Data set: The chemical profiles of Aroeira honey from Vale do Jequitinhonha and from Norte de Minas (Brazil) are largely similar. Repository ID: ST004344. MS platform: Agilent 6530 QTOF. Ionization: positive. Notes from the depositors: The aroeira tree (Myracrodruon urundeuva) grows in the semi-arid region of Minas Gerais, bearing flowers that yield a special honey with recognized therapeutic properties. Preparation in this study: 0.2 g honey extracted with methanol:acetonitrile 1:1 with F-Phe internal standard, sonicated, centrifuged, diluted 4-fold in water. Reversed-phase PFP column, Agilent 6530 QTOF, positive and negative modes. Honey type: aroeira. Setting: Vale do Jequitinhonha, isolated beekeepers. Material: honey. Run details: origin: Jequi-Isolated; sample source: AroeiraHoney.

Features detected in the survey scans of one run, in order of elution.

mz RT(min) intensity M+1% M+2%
123.116 9.04 1.4e3 - -
271.206 9.05 1.1e3 - -
311.140 9.05 1.0e3 - -
363.163 9.06 3.4e3 - -
265.021 9.06 1.2e3 - -
138.964 9.06 1.2e3 - -
120.044 9.06 1.1e3 - -
299.103 9.07 2.9e3 - -
263.139 9.07 2.0e3 - -
273.221 9.07 1.1e3 - -
393.299 9.08 1.8e3 33 -
305.152 9.08 1.6e3 - -
284.105 9.08 9.5e2 - -
261.132 9.09 1.6e3 - -
195.092 9.09 1.2e3 - -
338.343 9.09 1.2e3 - -
329.114 9.09 9.6e2 - -
275.145 9.09 2.9e3 - -
175.920 9.09 9.5e2 - -
167.106 9.10 1.5e3 - -
359.130 9.11 1.2e3 - -
170.995 9.11 1.1e3 - -
267.119 9.12 1.9e3 - -
372.155 9.12 1.2e3 - -
141.003 9.13 1.5e3 - -
188.071 9.13 1.4e3 - -
153.137 9.13 1.2e3 - -
313.121 9.13 1.0e3 - -
193.930 9.13 9.8e2 - -
127.037 9.13 9.7e2 - -
317.116 9.14 1.0e3 - -
344.135 9.14 9.6e2 - -
455.153 9.15 2.9e3 - -
223.095 9.15 1.9e3 - -
345.150 9.15 1.1e3 - -
122.970 9.15 9.9e2 - -
377.144 9.15 1.6e3 - -
349.101 9.15 1.3e3 - -
175.086 9.15 1.0e3 - -
361.138 9.15 9.3e2 - -
309.122 9.16 1.9e3 - -
261.128 9.16 1.9e3 - -
116.932 9.16 1.1e3 - -
353.302 9.16 1.0e3 - -
379.149 9.17 2.4e3 - -
245.099 9.17 2.1e3 - -
176.986 9.17 1.6e3 - -
289.077 9.17 1.1e3 - -
123.117 9.17 1.0e3 - -
149.058 9.18 1.7e3 - -
111.082 9.18 1.6e3 - -
216.979 9.18 1.1e3 - -
383.298 9.19 1.9e3 - -
271.067 9.19 1.7e3 - -
119.084 9.19 1.2e3 - -
263.128 9.19 1.1e3 - -
308.132 9.19 1.1e3 - -
445.263 9.20 3.4e3 44 23
467.185 9.20 3.0e3 25 43
127.007 9.20 2.9e3 - -
387.169 9.20 2.5e3 - -
143.001 9.20 1.9e3 - -
172.101 9.20 1.9e3 - -
541.225 9.20 1.7e3 45 46
478.233 9.20 1.3e3 - -
441.299 9.20 1.2e3 - -
193.108 9.20 1.2e3 - -
223.064 9.20 1.1e3 - -
291.078 9.20 9.9e2 - -
194.156 9.20 9.7e2 - -
231.086 9.20 9.2e2 - -
247.095 9.20 3.5e3 26 49
109.101 9.20 2.3e3 - -
321.030 9.20 2.1e3 - -
261.035 9.20 1.9e3 - -
279.044 9.20 1.8e3 - -
323.028 9.20 1.4e3 - -
199.116 9.20 1.4e3 - -
231.081 9.20 1.2e3 - -
105.036 9.20 1.1e3 - -
439.233 9.20 1.0e3 - -
289.071 9.20 9.3e2 - -
255.091 9.21 2.5e3 - -
239.115 9.21 1.8e3 - -
135.046 9.21 1.7e3 - -
243.024 9.21 1.7e3 - -
191.074 9.21 1.4e3 - -
111.011 9.21 1.4e3 - -
309.093 9.21 1.3e3 - -
314.128 9.21 1.3e3 - -
237.080 9.21 1.3e3 - -
142.948 9.21 1.3e3 - -
109.070 9.21 1.1e3 - -
335.098 9.21 1.1e3 - -
105.046 9.21 1.0e3 - -
261.038 9.22 1.7e3 - -
349.098 9.22 1.5e3 - -
233.135 9.22 1.5e3 - -
318.109 9.22 1.2e3 - -
107.076 9.23 3.7e3 - -
